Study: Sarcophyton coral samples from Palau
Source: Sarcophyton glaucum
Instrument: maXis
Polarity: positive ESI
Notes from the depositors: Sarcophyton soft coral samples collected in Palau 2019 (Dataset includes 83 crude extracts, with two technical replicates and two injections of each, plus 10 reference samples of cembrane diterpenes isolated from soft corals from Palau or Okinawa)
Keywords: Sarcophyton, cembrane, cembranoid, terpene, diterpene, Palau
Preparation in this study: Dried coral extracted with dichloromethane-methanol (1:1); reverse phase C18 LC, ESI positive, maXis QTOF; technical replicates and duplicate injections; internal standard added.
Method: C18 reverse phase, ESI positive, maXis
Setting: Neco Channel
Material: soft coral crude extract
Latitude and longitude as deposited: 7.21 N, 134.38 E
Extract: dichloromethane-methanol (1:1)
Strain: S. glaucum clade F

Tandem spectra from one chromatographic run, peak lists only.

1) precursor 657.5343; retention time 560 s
655.5703 205
655.4576 379
654.5676 424
654.4469 103
639.5218 87
598.4557 123
597.4503 291
534.4883 116
533.5062 388
532.5084 958
519.4955 228
518.4927 630
516.5015 101
515.4974 397
514.4965 999
501.4801 199
500.4802 477
399.2043 119
342.2049 120
341.1997 337
335.3041 98
334.3007 469
280.2510 235
277.2621 127
276.2558 702
263.2420 83
262.2404 241
83.0561 90

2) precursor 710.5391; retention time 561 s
710.5361 748
708.5234 999
708.1628 37
707.4943 38
648.5451 40
647.5449 135
646.5375 262
645.5268 185
644.5239 424
455.2953 30
454.2914 122
453.2872 35
452.2749 87
445.3579 32
391.2932 54
390.2919 172
389.2810 33
388.2737 161
184.0548 23
177.1066 48

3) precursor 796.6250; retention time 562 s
796.6259 82
185.0580 68
184.0545 999
132.0779 22
104.0802 54

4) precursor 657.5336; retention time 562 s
655.5679 176
655.4526 367
654.5657 199
599.4689 61
597.4550 76
534.4835 75
533.5120 367
532.5077 999
519.4911 167
518.4896 526
516.4956 143
515.4972 346
514.4971 853
501.4835 140
500.4805 316
399.2092 106
341.1994 166
335.3044 100
334.3000 449
280.2510 168
277.2599 109
276.2556 644
262.2402 149
259.2289 119
256.2486 63
145.0285 60
109.0747 70
84.9998 59

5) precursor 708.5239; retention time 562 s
708.5198 999
706.5891 35
706.5565 32
706.4990 39
705.5974 35
705.5163 44
705.4556 37
647.5338 60
646.5333 107
645.5267 188
644.5229 284
628.5327 21
573.4905 34
478.3219 24
454.2907 42
452.2728 71
445.3593 30
390.3310 32
390.2931 38
389.2822 50
388.2730 182
361.2646 23
359.2852 22
335.1760 34
263.1452 23
184.0537 43
177.1048 26
124.0185 49

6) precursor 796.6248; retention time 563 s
796.6265 76
185.0572 71
184.0545 999
132.0783 22
104.0802 54

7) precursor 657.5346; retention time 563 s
657.5428 101
655.5654 112
655.4557 256
654.5703 176
597.4406 64
534.5192 97
533.5099 341
532.5073 999
519.4923 110
518.4895 335
516.4968 92
515.5007 363
514.4954 855
501.4774 146
500.4781 296
400.2766 130
341.2007 111
335.3054 147
334.3007 459
280.2513 235
277.2598 132
276.2562 587
262.2399 162
259.2293 78
256.2526 74
233.1744 76
168.0802 140
151.0540 285

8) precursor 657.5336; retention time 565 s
655.5718 86
655.4574 231
654.5614 172
639.5208 71
534.5170 85
533.5099 432
532.5072 999
519.4922 110
518.4881 280
516.5028 92
515.4978 411
514.4943 902
501.4845 81
500.4792 250
399.2481 59
341.2004 171
335.3057 126
334.3012 528
280.2517 171
277.2602 104
276.2565 569
264.2530 55
262.2403 106
256.2502 61
151.0538 95
97.0744 62
95.0582 68
84.9993 79

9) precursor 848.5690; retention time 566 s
816.5385 78
668.6076 216
667.6048 539
666.5905 82
665.5848 194
664.5630 216
663.5574 494
633.5378 126
632.5333 559
631.5294 999
425.2970 88
392.2354 210
310.3077 54
309.3047 194
306.2029 85
305.2004 403
253.2751 116
197.2074 63
184.0546 353
183.1917 99
169.1751 121
155.1582 108
141.1411 139
127.1232 93
113.1064 118
99.0893 143
85.0725 138
71.0544 101

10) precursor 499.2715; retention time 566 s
499.2714 490
497.3927 999
497.2672 30
485.3394 27
425.2154 21
227.0431 21
226.9331 40
213.1534 22
184.8709 57
179.1440 26
159.0960 22
158.9412 21
151.0566 30
105.0432 41

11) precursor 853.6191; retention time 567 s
850.6670 32
849.7274 34
688.4879 31
687.4866 43
669.6099 118
668.6077 490
667.6028 999
666.5903 79
665.5821 115
634.5388 30
633.5338 83
632.5291 42
429.3162 32
428.3072 94
425.2972 44
305.2029 27
253.2728 33
197.2094 39
185.0563 34
184.0539 380
183.1915 55
169.1759 60
155.1584 39
154.9895 30
128.1201 30
127.1239 53
99.0892 57
85.0720 108

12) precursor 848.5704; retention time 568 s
816.5450 63
668.6078 216
667.6038 733
666.5865 65
665.5818 156
664.5601 187
663.5579 399
633.5310 108
632.5331 418
631.5294 999
428.3074 68
425.2968 82
392.2354 190
309.3047 192
306.2037 106
305.1998 287
253.2769 147
184.0545 467
183.1920 106
169.1742 84
155.1575 79
141.1410 132
128.1189 69
127.1238 90
113.1075 108
99.0892 86
85.0719 154
71.0544 62

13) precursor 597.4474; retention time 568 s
597.4481 999
595.4331 767
594.4240 35
345.2383 16
344.2183 37
343.2147 131
342.2032 153
341.1990 524
340.1859 74
339.1841 243
325.2050 24
320.2215 29
319.2158 65
299.0518 17
221.0990 16
197.1138 18
183.1010 16
149.0733 21
125.0711 16
121.0775 23
97.0747 17

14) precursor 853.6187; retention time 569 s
851.7380 44
851.5610 34
850.6825 54
687.4832 42
669.6085 156
668.6057 515
667.6044 999
666.5858 77
665.5825 149
664.5674 37
633.5369 76
632.5314 76
428.3094 100
425.2959 44
415.3129 35
327.3160 38
323.2627 32
253.2725 41
197.2096 41
184.0551 310
155.1555 39
141.1413 43
128.1186 31
127.1237 39
113.1057 55
99.0898 37
85.0728 95
71.0547 32

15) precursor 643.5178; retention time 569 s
641.4514 54
640.4447 27
625.5087 43
521.5085 34
520.5013 213
519.4937 366
518.4905 917
503.4955 47
502.4931 174
501.4838 375
500.4793 999
341.1981 47
334.3006 57
325.2034 44
281.2546 54
280.2515 272
264.2557 112
263.2428 129
262.2396 664
256.2500 35
245.2124 46
135.0934 30
126.0068 26
121.0764 27
109.0751 45
97.0737 29
95.0581 48
81.0405 29

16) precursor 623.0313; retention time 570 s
623.0318 999
558.0159 326
541.0051 89
540.0033 820
477.9867 253
475.9894 161
457.9792 54
455.9831 153
415.9677 119
413.9719 131
395.9621 37
393.9626 146
351.9510 64
331.9447 75
289.9329 55

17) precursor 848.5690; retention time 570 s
816.5446 78
668.6046 398
667.6030 999
666.5949 148
665.5885 329
664.5636 276
663.5547 543
633.5342 104
632.5317 437
631.5300 983
425.2954 90
393.2401 101
392.2346 105
309.3034 169
306.2026 101
305.1999 428
253.2747 170
197.2095 80
184.0549 513
169.1752 114
155.1591 97
141.1405 93
128.1192 86
127.1253 119
113.1081 85
99.0907 115
85.0719 150
71.0543 104

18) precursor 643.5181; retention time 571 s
641.4708 83
640.4587 30
625.5073 45
581.4509 33
522.5214 25
521.5102 39
520.5040 227
519.4932 345
518.4904 999
503.4973 47
502.4931 202
501.4834 380
500.4791 997
341.1991 63
334.3023 52
325.2043 28
281.2559 69
280.2511 307
265.2574 26
264.2551 120
263.2426 118
262.2398 682
256.2489 58
245.2121 38
133.0775 35
123.0919 27
95.0583 38
81.0394 27

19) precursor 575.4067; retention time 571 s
575.4061 999
573.4439 46
572.4323 18
325.2000 5
324.1888 9
323.1878 64
319.2166 5
317.2007 16
301.2083 7
293.2011 11
241.1479 6
197.1106 6
173.1128 8
171.0986 9
159.0994 11
147.0944 7
145.0778 9
135.0927 8
125.0733 6
121.0770 8
119.0601 9
107.0625 7

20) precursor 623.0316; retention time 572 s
623.0322 999
621.4495 41
558.0145 254
541.0066 94
540.0038 852
478.9832 38
477.9875 292
475.9911 177
457.9799 40
455.9821 155
415.9668 113
413.9711 123
393.9646 164
353.9474 39
351.9499 63
331.9431 96
289.9348 43

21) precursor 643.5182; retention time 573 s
641.4708 103
640.4633 40
625.5026 32
581.4529 56
521.5087 81
520.5049 277
519.4943 383
518.4904 999
503.4993 50
502.4934 208
501.4825 365
500.4796 988
385.2260 28
341.2002 55
334.3022 50
325.2035 37
281.2549 63
280.2520 280
265.2570 36
264.2556 171
263.2422 151
262.2397 695
256.2496 40
245.2125 38
121.0775 36
109.0760 45
97.0741 33
95.0583 52

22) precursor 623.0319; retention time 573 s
623.0319 999
559.0168 40
558.0148 338
541.0052 93
540.0028 916
478.9875 45
477.9863 314
475.9909 232
457.9793 68
455.9833 215
415.9658 128
413.9723 90
393.9641 189
351.9527 80
333.9382 51
331.9443 102
290.9163 40
289.9324 50

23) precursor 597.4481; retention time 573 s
597.4475 999
595.4326 557
594.4961 20
594.4256 87
581.4509 34
345.2334 20
344.2161 22
343.2166 139
342.2048 101
341.2006 422
340.1923 47
339.1854 241
338.1689 14
337.1723 12
325.2066 12
319.2177 28
299.1911 12
175.1312 13
173.1140 18
159.0968 12
149.0733 12
145.0820 19
135.0945 12
121.0749 15
119.0607 14
107.0594 13
97.0744 21

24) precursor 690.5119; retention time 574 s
690.5112 999
688.4844 30
687.4814 53
675.4844 11
628.5228 28
627.5144 129
626.5121 273
610.5109 7
555.4776 14
469.3952 9
440.2994 20
439.2999 112
438.2957 340
423.2731 7
376.3114 30
375.2991 48
374.2942 153
275.1842 16
169.9745 8
152.0471 14

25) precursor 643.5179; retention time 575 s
641.4674 99
640.4626 70
625.5073 47
581.4490 30
522.5190 32
521.5093 87
520.5038 283
519.4933 377
518.4899 999
503.4988 73
502.4942 306
501.4825 357
500.4796 938
385.2251 25
341.1989 45
334.3007 25
327.2190 26
325.2060 55
281.2542 70
280.2518 282
265.2552 30
264.2559 216
263.2437 125
262.2395 629
256.2493 51
126.0079 30
109.0743 32
95.0582 31

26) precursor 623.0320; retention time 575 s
623.0320 999
621.4409 40
558.0146 257
541.0082 102
540.0051 870
477.9854 337
475.9896 174
457.9783 59
455.9841 162
415.9686 146
413.9714 113
395.9594 40
393.9629 179
351.9511 95
331.9452 91
289.9310 53

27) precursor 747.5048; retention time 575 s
747.5059 229
745.5889 45
744.5939 58
744.5295 22
690.5063 22
688.5498 67
603.5341 37
497.3037 35
491.2553 21
432.3022 26
353.2949 25
185.0574 71
184.0543 999
124.9759 25

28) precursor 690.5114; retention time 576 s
690.5108 999
688.4838 56
687.4796 106
675.4837 13
629.4533 10
628.5210 38
627.5171 135
626.5127 334
610.5185 13
555.4710 11
490.4641 10
469.3944 10
440.2950 20
439.2997 106
438.2959 385
387.2409 10
385.2305 14
383.2079 11
376.3065 28
375.3004 49
374.2954 170
347.2483 10
325.2625 10
275.1873 10
169.9742 16
152.0486 22
149.1106 9
147.0951 12

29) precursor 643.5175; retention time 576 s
641.4742 115
640.4654 64
625.5057 67
521.5088 94
520.5046 382
519.4930 434
518.4896 999
503.4958 86
502.4920 328
501.4832 356
500.4792 970
385.2286 42
341.2000 65
334.3030 42
325.2039 45
281.2522 54
280.2511 358
265.2579 42
264.2555 235
263.2434 143
262.2396 672
256.2494 51
245.2111 37
133.0782 28
126.0084 30
123.0924 36
111.0922 36
95.0581 32

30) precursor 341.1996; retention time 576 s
341.1988 999
339.1814 144
296.3174 62
282.3038 135
267.1960 62
171.0650 46
163.0915 47
143.0634 61
